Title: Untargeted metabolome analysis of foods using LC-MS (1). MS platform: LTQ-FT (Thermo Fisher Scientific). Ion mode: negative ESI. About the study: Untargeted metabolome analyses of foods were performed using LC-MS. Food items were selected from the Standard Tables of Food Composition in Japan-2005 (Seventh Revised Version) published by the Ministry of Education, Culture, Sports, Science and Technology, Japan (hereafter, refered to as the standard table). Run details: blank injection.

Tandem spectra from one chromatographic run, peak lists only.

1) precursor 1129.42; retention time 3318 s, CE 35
1129.41 [100]
840.94 [33]
1110.75 [19]
1017.34 [11]

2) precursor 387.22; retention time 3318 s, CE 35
369.18 [100]
341.06 [38]
351.20 [12]
343.35 [7]
377.86 [7]
345.13 [6]
369.97 [6]
371.28 [4]
258.87 [4]
327.34 [4]
352.20 [4]
349.99 [4]
298.99 [3]
188.94 [3]
283.34 [3]

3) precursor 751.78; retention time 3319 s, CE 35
690.33 [100]
705.54 [37]
734.76 [37]
733.63 [31]
685.60 [27]
660.29 [26]
684.07 [16]
440.99 [13]
706.15 [10]
708.53 [10]
732.85 [9]
727.71 [8]
678.45 [8]
720.06 [7]
694.09 [7]
651.87 [6]
716.18 [4]

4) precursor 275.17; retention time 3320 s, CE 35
257.15 [100]
259.25 [3]

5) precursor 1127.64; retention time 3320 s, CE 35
1081.83 [100]
1031.26 [71]

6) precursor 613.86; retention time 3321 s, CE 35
594.92 [100]
317.31 [95]
581.26 [90]
568.37 [89]
597.26 [81]
578.01 [79]
590.72 [72]
562.92 [49]
605.33 [34]
569.31 [31]
570.02 [30]
613.91 [30]
507.12 [26]
367.09 [26]
421.23 [25]
483.91 [24]
518.39 [23]
566.84 [21]
256.99 [21]
517.19 [19]
515.27 [18]
528.10 [18]
443.27 [15]
530.97 [15]
229.01 [14]
587.06 [12]
550.15 [9]
504.19 [8]

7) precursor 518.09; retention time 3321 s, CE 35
471.07 [100]
472.05 [78]
500.02 [71]
483.00 [46]
456.97 [39]
482.28 [38]
509.39 [31]
481.51 [30]
430.14 [29]
444.36 [28]
454.31 [25]
479.42 [19]
473.76 [18]
474.93 [18]
462.55 [14]
243.10 [13]
459.11 [12]
476.92 [11]
494.55 [9]
284.98 [9]
417.02 [8]
417.75 [8]
215.12 [6]
517.82 [6]
455.35 [6]
356.82 [6]
446.33 [5]
203.00 [5]
375.24 [5]
397.94 [3]
456.11 [3]

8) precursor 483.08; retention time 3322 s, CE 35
465.14 [100]
437.25 [53]
310.83 [13]
465.98 [12]
393.54 [10]
474.03 [10]
415.73 [9]
436.31 [8]
387.49 [8]
483.01 [7]
467.27 [5]
414.91 [4]
454.94 [4]
438.25 [4]
281.08 [4]
409.07 [4]
331.96 [3]
335.16 [3]

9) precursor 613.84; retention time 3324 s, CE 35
595.15 [100]
596.09 [87]
563.48 [60]
517.53 [51]
569.28 [42]
578.16 [37]
378.96 [37]
567.89 [33]
545.58 [30]
431.06 [29]
567.09 [27]
537.92 [24]
221.85 [24]
556.42 [22]
555.25 [21]
266.09 [20]
251.81 [14]
418.37 [13]
500.99 [12]
530.05 [12]
351.19 [9]
529.39 [7]
288.66 [5]

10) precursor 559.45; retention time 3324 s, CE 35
540.57 [100]
542.00 [74]
425.91 [26]
515.19 [23]
535.94 [22]
388.08 [19]
512.67 [19]
166.96 [19]
523.16 [17]
513.46 [16]
485.18 [16]
549.59 [14]
531.80 [14]
313.10 [12]
291.17 [12]
551.04 [11]
325.64 [11]
527.64 [11]
501.68 [10]
490.98 [10]
428.19 [10]
464.12 [9]
333.07 [9]
475.65 [9]
322.31 [9]
329.17 [8]
469.22 [7]
506.85 [7]
483.11 [7]
495.53 [6]
496.87 [6]
502.66 [6]
494.88 [6]
442.15 [5]
429.14 [4]
516.21 [4]

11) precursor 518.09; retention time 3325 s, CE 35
472.31 [100]
482.50 [91]
421.98 [87]
471.29 [64]
499.25 [56]
461.17 [49]
459.71 [45]
473.29 [43]
500.27 [43]
480.51 [27]
418.24 [26]
260.56 [24]
386.91 [18]
215.07 [18]
374.32 [18]
388.76 [17]
288.02 [16]
439.29 [12]
341.37 [12]
474.98 [11]
303.04 [11]
335.18 [10]
449.95 [10]
454.01 [10]
381.39 [10]
243.96 [9]
476.28 [8]
393.37 [6]
508.97 [5]
316.17 [5]
357.85 [5]
500.93 [5]

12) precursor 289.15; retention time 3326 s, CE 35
271.23 [100]
253.20 [21]

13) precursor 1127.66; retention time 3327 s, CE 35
1099.96 [100]
1039.01 [66]
1110.02 [55]
1063.60 [16]

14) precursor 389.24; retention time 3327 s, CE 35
371.27 [100]
343.19 [75]
353.37 [55]
345.24 [35]
352.12 [27]
329.48 [18]
289.14 [15]
346.15 [14]
293.07 [11]
317.31 [11]
301.27 [10]
325.15 [9]
351.04 [7]
343.99 [7]
273.31 [6]
342.15 [5]
265.26 [5]
337.18 [5]
275.22 [4]
303.49 [4]
347.09 [4]
157.35 [4]
144.87 [4]
255.37 [4]
355.22 [4]
231.12 [4]
334.52 [4]
182.93 [4]
281.08 [3]
129.01 [3]
285.50 [3]
330.23 [3]
321.01 [3]
247.78 [3]

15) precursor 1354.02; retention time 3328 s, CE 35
1191.79 [100]
1287.03 [65]

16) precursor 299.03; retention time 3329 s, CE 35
283.09 [100]
281.20 [11]
255.23 [7]
209.06 [4]
254.54 [3]
280.26 [3]

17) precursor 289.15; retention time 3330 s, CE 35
271.17 [100]
252.98 [18]

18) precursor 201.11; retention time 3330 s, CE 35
139.00 [100]
183.13 [26]
157.01 [7]
58.85 [3]

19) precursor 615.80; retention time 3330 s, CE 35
597.97 [100]
524.21 [94]
551.41 [90]
562.06 [87]
597.15 [73]
514.02 [70]
430.23 [70]
570.18 [54]
358.27 [49]
588.09 [42]
592.63 [41]
378.95 [41]
615.73 [40]
209.21 [40]
568.90 [38]
457.62 [34]
468.02 [33]
469.53 [31]
515.79 [29]
591.47 [26]
542.09 [24]
315.10 [23]
571.72 [19]
584.08 [16]
492.57 [14]
343.08 [13]
565.90 [13]
283.20 [13]

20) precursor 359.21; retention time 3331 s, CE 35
341.20 [100]
313.17 [27]
323.18 [7]
322.04 [6]
343.18 [5]
297.33 [5]
270.94 [4]
261.37 [4]
279.39 [4]
231.11 [4]
342.31 [4]
285.20 [3]

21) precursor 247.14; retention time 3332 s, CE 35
229.19 [100]

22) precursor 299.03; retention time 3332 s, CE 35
283.00 [100]
281.17 [15]
255.15 [5]
209.15 [4]

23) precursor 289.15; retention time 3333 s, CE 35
271.24 [100]
253.25 [23]

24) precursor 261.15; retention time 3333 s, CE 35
243.12 [100]
217.02 [3]

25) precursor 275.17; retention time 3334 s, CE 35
257.28 [100]

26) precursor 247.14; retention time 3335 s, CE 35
229.09 [100]

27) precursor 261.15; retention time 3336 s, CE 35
243.14 [100]
216.96 [7]
245.19 [5]

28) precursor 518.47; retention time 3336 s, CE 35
501.03 [100]
500.02 [86]
446.22 [83]
482.33 [65]
509.56 [51]
473.01 [49]
456.42 [39]
472.00 [38]
491.00 [34]
313.85 [32]
474.42 [29]
292.25 [28]
423.47 [26]
344.22 [19]
495.74 [18]
470.75 [16]
278.18 [15]
486.34 [14]
450.60 [13]
407.75 [11]
444.73 [8]
421.93 [8]
246.14 [7]
498.03 [7]
427.68 [7]
483.22 [6]
459.01 [5]
447.02 [5]
429.04 [5]

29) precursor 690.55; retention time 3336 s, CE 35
643.67 [100]
674.88 [83]
435.08 [78]
646.96 [75]
672.06 [72]
654.10 [50]
527.10 [45]
601.41 [45]
427.19 [40]
623.11 [38]
555.34 [36]
633.72 [36]
630.88 [35]
586.09 [29]
400.30 [25]
299.14 [25]
667.77 [23]
616.58 [23]
642.00 [21]
644.81 [21]
607.04 [20]
626.75 [20]
681.43 [18]
396.21 [18]
645.79 [11]
595.10 [8]

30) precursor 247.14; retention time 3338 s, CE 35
229.15 [100]

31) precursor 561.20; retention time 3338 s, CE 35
515.14 [100]
543.47 [72]
542.79 [70]
542.12 [23]
422.53 [20]
492.95 [20]
516.95 [19]
538.31 [13]
415.02 [12]
499.85 [12]
506.03 [10]
491.93 [9]
525.23 [9]
359.16 [9]
486.68 [8]
536.16 [8]
441.63 [8]
533.02 [8]
552.56 [7]
470.83 [6]
243.40 [6]
545.72 [6]
300.87 [5]
368.17 [5]
503.49 [5]
465.11 [5]
230.92 [5]
315.34 [5]
505.05 [4]
310.94 [3]

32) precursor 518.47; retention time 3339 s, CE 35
483.16 [100]
423.30 [88]
499.80 [60]
475.30 [59]
501.01 [55]
464.05 [53]
419.35 [38]
431.01 [33]
405.72 [33]
471.97 [31]
260.99 [30]
433.00 [30]
270.02 [30]
482.05 [28]
497.28 [25]
430.23 [23]
446.37 [19]
207.11 [19]
266.10 [19]
418.53 [18]
456.88 [16]
203.80 [16]
425.15 [16]
480.43 [16]
448.28 [14]
342.21 [14]
375.28 [13]
498.47 [10]
469.78 [9]
422.25 [7]
518.14 [7]
398.96 [6]
447.52 [6]

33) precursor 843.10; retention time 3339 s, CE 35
718.36 [100]
826.85 [90]
827.58 [81]
633.81 [53]
821.42 [46]
700.60 [33]
806.84 [28]
797.65 [27]
809.16 [23]
580.93 [18]
814.94 [14]
829.13 [13]
830.94 [10]
823.15 [7]

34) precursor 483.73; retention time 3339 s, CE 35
447.99 [100]
437.21 [85]
447.00 [78]
403.34 [72]
466.07 [65]
310.80 [58]
444.23 [53]
408.87 [40]
439.74 [39]
475.02 [38]
465.22 [34]
399.20 [27]
438.25 [24]
410.13 [19]
293.42 [19]
425.20 [18]
321.95 [17]
324.86 [17]
326.43 [14]
351.05 [13]
440.37 [13]
385.53 [11]
339.37 [11]
313.98 [11]
278.15 [10]
468.48 [10]
392.48 [9]
395.10 [9]
387.07 [8]
158.90 [8]
393.17 [8]
262.21 [8]
429.71 [8]
388.27 [7]
421.51 [6]
341.43 [6]

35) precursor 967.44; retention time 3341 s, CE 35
949.15 [100]
815.36 [37]
928.49 [28]
913.30 [25]
937.80 [19]
967.69 [10]
647.47 [9]
434.09 [7]
879.38 [7]
922.82 [3]

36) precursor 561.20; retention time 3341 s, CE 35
542.97 [100]
515.08 [94]
343.35 [47]
489.28 [39]
542.37 [33]
529.63 [21]
516.03 [21]
475.07 [20]
513.38 [20]
304.98 [18]
525.46 [14]
446.87 [13]
486.11 [11]
356.16 [10]
492.32 [9]
531.42 [8]
498.27 [6]
502.18 [6]
523.42 [6]
309.91 [5]
331.26 [4]

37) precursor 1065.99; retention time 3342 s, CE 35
905.98 [100]
1051.27 [22]
977.70 [7]
1003.46 [3]

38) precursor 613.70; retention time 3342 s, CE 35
567.05 [100]
595.88 [82]
595.09 [69]
585.78 [54]
584.20 [50]
525.14 [38]
471.04 [36]
567.88 [31]
577.65 [29]
576.90 [27]
598.64 [23]
559.34 [19]
515.97 [18]
405.14 [17]
551.14 [17]
548.94 [16]
535.00 [13]
540.09 [11]
273.13 [11]
517.92 [11]
555.39 [10]
499.45 [10]
523.26 [10]
596.81 [9]
565.40 [8]
184.79 [8]
532.89 [7]
489.39 [7]
477.20 [6]
427.39 [5]
529.50 [4]

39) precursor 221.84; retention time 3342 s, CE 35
203.87 [100]
203.23 [94]
205.20 [27]
149.16 [20]
183.81 [15]
221.53 [14]
109.08 [11]
193.11 [10]
177.21 [10]
97.04 [10]
121.09 [9]
111.06 [8]
184.82 [7]
163.15 [6]
75.00 [5]
138.11 [4]

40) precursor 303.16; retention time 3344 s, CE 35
285.22 [100]
267.21 [12]
269.13 [4]
257.13 [4]
